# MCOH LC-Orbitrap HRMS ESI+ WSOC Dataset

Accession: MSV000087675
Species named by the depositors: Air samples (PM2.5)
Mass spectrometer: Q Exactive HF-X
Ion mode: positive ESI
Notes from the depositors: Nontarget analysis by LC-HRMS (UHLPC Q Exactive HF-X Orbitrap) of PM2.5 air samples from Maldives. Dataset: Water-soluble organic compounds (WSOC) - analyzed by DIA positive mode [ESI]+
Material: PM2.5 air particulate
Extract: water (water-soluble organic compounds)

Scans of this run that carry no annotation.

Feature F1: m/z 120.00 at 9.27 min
Major: 53.0389, 55.0546, 58.0654, 59.0732, 60.0446, 63.9288, 65.0387, 67.0544, 69.0700, 79.0591, 81.0773, 91.0594, 95.0535, 100.0791, 118.0863
Minor: 50.0155, 51.0233, 55.0182, 58.0290, 59.0607, 62.9293, 65.9257, 69.0336, 72.0444, 93.0742, 96.0488, 105.0460, 105.0712

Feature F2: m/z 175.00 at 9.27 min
Major: 53.0389, 55.0546, 56.0498, 58.0654, 63.9288, 65.0388, 67.0544, 72.0445, 79.0591, 81.0773, 83.0931, 91.0595, 93.0742, 95.0535, 95.0899, 98.0998, 100.1155, 105.0712, 107.0868, 109.0649, 116.1071, 118.0652, 118.0863, 119.0493, 138.1278, 138.9928
Minor: 51.0233, 97.0682

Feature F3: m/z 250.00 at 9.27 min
Major: 59.0607, 91.0595
Minor: 53.0390, 55.0182, 55.0546, 63.9288, 65.0388, 67.0544, 77.0410, 79.0591, 81.0773, 85.0716, 87.0501, 89.0658, 93.0742, 95.0535, 95.0899, 97.0682, 99.0475, 105.0461, 105.0712, 107.0868, 109.0649, 115.0543, 123.0805, 128.0621, 138.1278, 196.1697

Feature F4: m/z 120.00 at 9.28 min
Major: 53.0390, 55.0546, 58.0654, 59.0732, 60.0447, 62.9293, 63.9288, 65.0388, 67.0544, 69.0700, 79.0591, 81.0773, 91.0595, 95.0535, 100.0791, 118.0863
Minor: 50.0155, 51.0233, 55.0182, 58.0291, 59.0607, 69.0337, 72.0445, 93.0742, 95.0899, 96.0488, 105.0461, 105.0712

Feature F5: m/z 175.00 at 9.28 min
Major: 53.0390, 55.0546, 56.0498, 58.0654, 62.9293, 63.9288, 65.0388, 67.0544, 72.0445, 79.0591, 81.0773, 83.0931, 91.0595, 93.0742, 95.0535, 95.0899, 97.0682, 98.0999, 100.1156, 107.0869, 109.0649, 116.1071, 118.0652, 118.0864, 119.0493, 138.1279, 138.9929, 140.9911

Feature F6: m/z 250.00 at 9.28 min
Major: 59.0607, 91.0595
Minor: 53.0389, 55.0546, 65.0388, 67.0544, 77.0410, 79.0591, 81.0773, 85.0716, 87.0501, 89.0658, 93.0742, 95.0535, 95.0899, 97.0682, 99.0475, 105.0460, 105.0712, 107.0868, 109.0649, 115.0543, 121.0649, 123.0805, 128.0621, 138.1279, 177.0911, 196.1697

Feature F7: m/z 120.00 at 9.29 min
Major: 53.0389, 55.0546, 58.0654, 59.0732, 60.0447, 63.9288, 65.0388, 67.0544, 69.0700, 79.0591, 81.0773, 91.0595, 95.0535, 100.0791, 118.0863
Minor: 50.0155, 51.0233, 55.0182, 58.0291, 59.0607, 62.9293, 65.9257, 72.0445, 93.0742, 95.0899, 96.0488, 105.0460, 105.0712

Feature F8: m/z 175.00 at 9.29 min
Major: 53.0389, 55.0546, 56.0498, 58.0654, 62.9293, 63.9288, 65.0388, 67.0544, 72.0445, 79.0591, 81.0773, 83.0931, 91.0595, 93.0742, 95.0535, 95.0899, 97.0682, 98.0998, 98.9788, 100.1155, 105.0712, 107.0868, 109.0649, 116.1070, 118.0863, 119.0493, 138.1278, 138.9928

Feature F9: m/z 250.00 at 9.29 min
Major: 59.0606, 91.0595
Minor: 53.0389, 55.0546, 65.0388, 67.0544, 77.0409, 79.0591, 81.0773, 85.0716, 87.0501, 89.0658, 93.0742, 95.0535, 95.0899, 97.0682, 99.0475, 105.0460, 105.0712, 107.0868, 109.0649, 115.0543, 121.0649, 123.0805, 128.0621, 138.1278, 177.0912, 196.1697

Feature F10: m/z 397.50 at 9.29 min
Major: 59.0607, 89.0659
Minor: 133.0860

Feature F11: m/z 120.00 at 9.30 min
Major: 53.0390, 55.0546, 58.0654, 59.0733, 60.0447, 62.9293, 63.9288, 65.0388, 67.0544, 69.0700, 79.0591, 81.0773, 91.0595, 95.0535, 100.0792, 118.0863
Minor: 50.0155, 51.0233, 53.0026, 55.0182, 57.0702, 58.0291, 59.0607, 65.9257, 93.0742, 96.0488, 105.0461, 105.0712

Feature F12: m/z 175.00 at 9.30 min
Major: 53.0390, 55.0546, 56.0498, 58.0654, 62.9293, 63.9288, 65.0388, 67.0544, 72.0445, 79.0591, 81.0773, 83.0931, 91.0595, 93.0742, 95.0535, 95.0899, 97.0682, 98.0998, 98.9788, 100.1156, 105.0712, 107.0868, 109.0649, 116.1071, 118.0863, 119.0493, 138.1279, 138.9928

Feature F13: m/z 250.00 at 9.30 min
Major: 59.0607, 91.0595
Minor: 53.0390, 55.0182, 55.0546, 63.9288, 65.0388, 65.9257, 67.0544, 77.0410, 79.0591, 81.0773, 85.0716, 89.0658, 93.0742, 95.0535, 95.0899, 97.0682, 99.0475, 105.0461, 105.0712, 107.0869, 109.0649, 115.0543, 121.0649, 123.0805, 138.1279, 196.1697

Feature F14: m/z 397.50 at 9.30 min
Major: 59.0607, 89.0658, 133.0860
Minor: 177.1123

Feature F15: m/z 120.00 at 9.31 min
Major: 53.0389, 55.0546, 58.0654, 59.0732, 60.0446, 63.9288, 65.0387, 67.0544, 69.0700, 79.0591, 81.0773, 91.0594, 95.0535, 100.0791, 118.0863
Minor: 50.0155, 51.0233, 55.0182, 57.0702, 58.0290, 59.0607, 62.9293, 65.9257, 93.0742, 95.0899, 96.0488, 105.0461, 105.0711

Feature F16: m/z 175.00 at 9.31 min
Major: 53.0389, 55.0546, 56.0498, 58.0654, 62.9292, 63.9288, 65.0388, 67.0544, 72.0445, 79.0590, 81.0773, 83.0931, 91.0595, 93.0742, 95.0535, 95.0899, 97.0681, 98.0998, 98.9788, 100.1155, 105.0712, 107.0868, 109.0649, 116.1071, 118.0863, 119.0492, 138.1278, 138.9928

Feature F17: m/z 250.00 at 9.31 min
Major: 59.0606, 91.0594
Minor: 53.0389, 55.0182, 55.0546, 63.9288, 65.0387, 67.0544, 77.0409, 79.0591, 81.0773, 85.0716, 89.0658, 93.0742, 95.0535, 95.0899, 97.0681, 99.0475, 105.0460, 105.0711, 107.0868, 109.0649, 115.0543, 123.0805, 128.0621, 138.1278, 177.0911, 196.1696

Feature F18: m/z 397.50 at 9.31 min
Major: 59.0607, 89.0658, 133.0860
Minor: 177.1123, 327.2014

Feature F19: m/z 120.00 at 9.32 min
Major: 53.0390, 55.0182, 55.0546, 57.0702, 58.0654, 59.0732, 60.0447, 62.9293, 63.9288, 65.0388, 67.0544, 69.0700, 79.0591, 81.0773, 91.0595, 95.0535, 100.0791, 118.0863
Minor: 50.0155, 51.0233, 58.0290, 59.0607, 65.9257, 69.0336, 93.0742, 96.0488, 105.0461, 105.0712

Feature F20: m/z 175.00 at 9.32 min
Major: 51.0233, 53.0390, 55.0546, 56.0498, 58.0654, 62.9293, 63.9288, 65.0388, 67.0544, 72.0445, 79.0591, 81.0773, 83.0931, 91.0595, 93.0742, 95.0535, 95.0899, 97.0682, 98.0998, 100.1156, 105.0712, 107.0868, 109.0649, 116.1071, 118.0863, 119.0493, 138.1278, 138.9928

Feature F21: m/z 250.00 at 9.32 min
Major: 59.0607, 91.0595
Minor: 53.0389, 55.0182, 55.0546, 63.9288, 65.0388, 65.9257, 67.0544, 77.0409, 79.0591, 81.0773, 85.0716, 89.0658, 93.0742, 95.0535, 95.0899, 97.0682, 99.0475, 105.0461, 105.0712, 107.0868, 109.0649, 115.0543, 121.0648, 123.0805, 138.1278, 196.1697

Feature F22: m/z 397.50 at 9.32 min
Major: 59.0607, 89.0658, 133.0860
Minor: 177.1123, 327.2014

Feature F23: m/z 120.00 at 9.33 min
Major: 53.0389, 55.0182, 55.0546, 57.0702, 58.0654, 59.0732, 60.0447, 62.9293, 63.9288, 65.0388, 67.0544, 69.0700, 79.0591, 81.0773, 91.0594, 95.0535, 100.0791, 118.0863
Minor: 50.0155, 51.0233, 53.0026, 58.0290, 59.0607, 64.9274, 93.0742, 96.0488, 105.0460, 105.0712

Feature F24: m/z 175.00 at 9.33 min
Major: 53.0389, 55.0546, 56.0498, 58.0654, 62.9293, 63.9288, 65.0388, 67.0544, 72.0445, 79.0591, 81.0773, 83.0931, 91.0595, 93.0742, 95.0535, 95.0899, 97.0682, 98.0999, 98.9788, 105.0712, 107.0868, 109.0649, 109.1013, 118.0864, 119.0493, 123.0806, 138.1278, 138.9928

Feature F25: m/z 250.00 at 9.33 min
Major: 59.0606, 65.0388, 91.0595, 95.0535
Minor: 53.0389, 55.0546, 63.9288, 65.9257, 67.0544, 77.0409, 79.0591, 81.0773, 85.0716, 89.0658, 93.0742, 95.0899, 97.0682, 99.0475, 105.0460, 105.0712, 107.0868, 109.0649, 115.0543, 121.0649, 123.0805, 128.0621, 138.1278, 196.1697

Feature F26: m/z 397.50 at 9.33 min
Major: 59.0607, 89.0658, 133.0860
Minor: 90.0683, 134.0893, 177.1123, 327.2014, 349.1835

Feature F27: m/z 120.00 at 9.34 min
Major: 53.0389, 55.0182, 55.0546, 57.0702, 58.0654, 59.0732, 60.0447, 63.9288, 65.0388, 67.0544, 69.0700, 74.0964, 79.0591, 81.0773, 91.0594, 95.0535, 100.0792, 118.0863
Minor: 50.0155, 51.0233, 53.0026, 58.0290, 59.0607, 62.9293, 65.9257, 69.0336, 96.0487, 105.0461

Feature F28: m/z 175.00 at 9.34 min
Major: 51.0233, 53.0390, 55.0546, 56.0498, 58.0654, 62.9293, 63.9288, 65.0388, 65.9257, 67.0544, 72.0445, 79.0591, 81.0773, 83.0931, 91.0595, 93.0742, 95.0535, 95.0899, 97.0682, 98.9788, 105.0712, 107.0868, 109.0649, 118.0863, 119.0493, 123.0806, 138.1279, 138.9928

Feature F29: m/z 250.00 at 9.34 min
Major: 59.0607, 91.0595, 95.0535
Minor: 53.0390, 55.0546, 63.9288, 65.0388, 67.0544, 77.0410, 79.0591, 81.0773, 85.0716, 89.0659, 93.0742, 95.0899, 97.0682, 99.0475, 105.0461, 105.0712, 107.0869, 109.0649, 115.0544, 121.0649, 123.0806, 128.0622, 138.1279, 151.0755, 196.1697

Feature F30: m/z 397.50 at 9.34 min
Major: 59.0607, 89.0658, 133.0860
Minor: 87.0501, 90.0683, 134.0894, 177.1123, 327.2015, 349.1836

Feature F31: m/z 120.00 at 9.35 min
Major: 55.0182, 55.0546, 57.0702, 58.0654, 59.0733, 60.0447, 65.0388, 67.0544, 69.0700, 74.0965, 79.0591, 81.0773, 91.0595, 100.0792, 118.0864
Minor: 50.0155, 51.0233, 53.0026, 53.0390, 58.0290, 59.0607, 62.9293, 63.9288, 65.9257, 95.0535, 95.0899, 96.0489, 105.0712

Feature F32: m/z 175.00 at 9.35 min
Major: 51.0233, 53.0389, 55.0546, 56.0498, 58.0654, 62.9293, 63.9288, 65.0388, 67.0544, 79.0591, 81.0773, 83.0931, 91.0595, 93.0742, 95.0535, 95.0899, 97.0682, 98.9788, 105.0712, 107.0868, 109.0649, 109.1013, 118.0863, 119.0493, 123.0805, 138.1278, 138.9928, 140.9910

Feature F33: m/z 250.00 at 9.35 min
Major: 59.0607, 91.0595
Minor: 53.0390, 55.0546, 65.0388, 67.0544, 77.0410, 79.0591, 81.0773, 85.0716, 89.0658, 93.0742, 95.0535, 95.0899, 97.0682, 99.0475, 105.0461, 105.0712, 107.0868, 109.0649, 115.0544, 121.0649, 123.0806, 128.0621, 138.1279, 151.0755, 176.1072, 196.1698

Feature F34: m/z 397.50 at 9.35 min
Major: 59.0607, 89.0658, 133.0860
Minor: 130.1592, 177.1123, 327.2014

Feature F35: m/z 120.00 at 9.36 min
Major: 55.0182, 55.0546, 57.0702, 58.0654, 59.0733, 60.0447, 67.0544, 74.0965, 79.0591, 81.0773, 91.0595, 118.0864
Minor: 50.0155, 51.0234, 53.0026, 53.0390, 58.0290, 59.0607, 62.9293, 63.9288, 65.0388, 69.0700, 93.0742, 95.0535, 96.0488, 100.0792, 105.0461, 105.0713

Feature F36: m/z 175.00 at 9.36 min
Major: 51.0233, 53.0389, 55.0546, 56.0498, 58.0654, 62.9293, 63.9288, 65.0388, 67.0544, 72.0444, 79.0591, 81.0773, 83.0931, 91.0595, 93.0742, 95.0535, 95.0899, 97.0682, 105.0712, 107.0868, 109.0649, 118.0863, 119.0493, 123.0806, 132.0809, 138.1278, 138.9928, 140.9910

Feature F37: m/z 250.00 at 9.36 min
Major: 59.0607, 91.0595, 95.0535
Minor: 53.0390, 55.0182, 55.0546, 63.9288, 65.0388, 67.0544, 77.0410, 79.0591, 81.0773, 85.0716, 89.0658, 93.0742, 95.0899, 97.0682, 99.0475, 105.0461, 105.0712, 107.0868, 109.0649, 115.0543, 121.0649, 123.0805, 128.0621, 138.1279, 196.1697

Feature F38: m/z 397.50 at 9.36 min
Major: 59.0607, 89.0658, 133.0860
Minor: 91.0595, 130.1592, 177.1123

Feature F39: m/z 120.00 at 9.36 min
Major: 55.0546, 57.0702, 58.0654, 59.0733, 60.0447, 67.0544, 74.0965, 79.0591, 91.0595, 118.0864
Minor: 50.0155, 51.0234, 53.0026, 53.0390, 55.0182, 58.0290, 62.9293, 63.9288, 65.0388, 65.9257, 69.0700, 81.0773, 87.0501, 93.0743, 95.0535, 95.0900, 100.0792, 105.0460

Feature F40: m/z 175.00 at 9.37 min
Major: 51.0233, 53.0390, 55.0546, 56.0498, 58.0654, 62.9293, 63.9288, 65.0388, 67.0544, 72.0445, 79.0591, 81.0773, 83.0931, 91.0595, 93.0742, 95.0536, 95.0899, 97.0682, 98.9788, 105.0712, 107.0869, 109.0649, 118.0864, 119.0493, 123.0805, 132.0809, 138.1279, 138.9929

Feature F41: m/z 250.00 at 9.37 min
Major: 59.0607, 91.0595, 95.0535
Minor: 53.0390, 55.0546, 65.0388, 67.0544, 71.0605, 77.0410, 79.0591, 81.0773, 83.0931, 85.0716, 89.0658, 93.0742, 95.0899, 97.0682, 99.0475, 105.0461, 105.0712, 107.0868, 109.0649, 115.0543, 121.0649, 123.0805, 128.0621, 138.1279, 196.1697

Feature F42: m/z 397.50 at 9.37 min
Major: 59.0607, 89.0658, 133.0860
Minor: 130.1592, 177.1123

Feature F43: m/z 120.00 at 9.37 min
Major: 57.0702, 58.0654, 59.0732, 60.0447, 67.0544, 74.0965, 91.0595, 118.0863
Minor: 50.0155, 51.0233, 53.0026, 53.0390, 55.0182, 55.0546, 58.0290, 59.0607, 62.9293, 63.9288, 65.0388, 69.0700, 79.0591, 81.0773, 87.0501, 95.0535, 95.0899, 96.0488, 100.0792, 105.0460

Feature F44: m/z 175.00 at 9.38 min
Major: 51.0233, 53.0390, 55.0546, 56.0498, 58.0654, 62.9293, 63.9288, 65.0388, 67.0544, 71.0605, 72.0445, 79.0591, 81.0773, 83.0931, 91.0595, 93.0742, 95.0535, 95.0899, 97.0682, 105.0712, 107.0868, 109.0649, 118.0863, 119.0493, 123.0805, 132.0809, 138.1278, 138.9928

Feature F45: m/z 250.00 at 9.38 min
Major: 59.0607, 91.0595
Minor: 53.0390, 55.0546, 63.9288, 65.0388, 67.0544, 71.0605, 77.0410, 79.0591, 81.0773, 83.0931, 85.0716, 89.0658, 93.0742, 95.0535, 95.0899, 97.0682, 99.0475, 105.0460, 105.0712, 107.0868, 109.0649, 115.0544, 121.0649, 123.0805, 138.1279, 196.1697

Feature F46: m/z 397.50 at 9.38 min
Major: 59.0607, 89.0658, 133.0860
Minor: 130.1591, 177.1123

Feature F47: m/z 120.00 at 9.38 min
Major: 57.0702, 58.0654, 59.0732, 60.0447, 74.0965, 91.0595
Minor: 50.0155, 51.0233, 53.0026, 53.0390, 55.0182, 55.0546, 58.0290, 58.0736, 59.0607, 62.9293, 63.9288, 65.0388, 67.0544, 69.0337, 69.0700, 79.0591, 81.0773, 87.0500, 95.0535, 100.0791, 105.0460, 118.0863

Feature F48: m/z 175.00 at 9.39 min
Major: 51.0233, 53.0389, 55.0546, 56.0498, 58.0654, 63.9288, 65.0388, 65.9257, 67.0544, 71.0605, 79.0591, 81.0773, 83.0931, 91.0595, 93.0742, 95.0535, 95.0899, 97.0682, 98.9788, 105.0712, 107.0868, 109.0649, 118.0863, 119.0493, 123.0805, 132.0808, 138.1279, 138.9928

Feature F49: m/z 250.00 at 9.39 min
Major: 59.0606, 91.0595, 95.0535
Minor: 53.0389, 55.0182, 55.0546, 65.0388, 67.0544, 71.0605, 76.0239, 77.0409, 79.0591, 81.0773, 83.0931, 85.0716, 89.0658, 93.0742, 95.0899, 97.0682, 99.0475, 105.0460, 105.0711, 107.0868, 109.0649, 115.0543, 121.0649, 123.0805, 138.1278

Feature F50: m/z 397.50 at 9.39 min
Major: 59.0607, 89.0658
Minor: 130.1592, 133.0860

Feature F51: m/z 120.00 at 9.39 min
Major: 57.0702, 58.0654, 59.0732, 60.0447, 74.0965, 91.0595
Minor: 50.0155, 51.0233, 53.0026, 53.0390, 55.0182, 55.0546, 58.0290, 58.0735, 59.0607, 62.9293, 63.9288, 65.0388, 67.0544, 69.0700, 79.0591, 81.0773, 87.0501, 95.0535, 100.0792, 105.0461, 118.0864
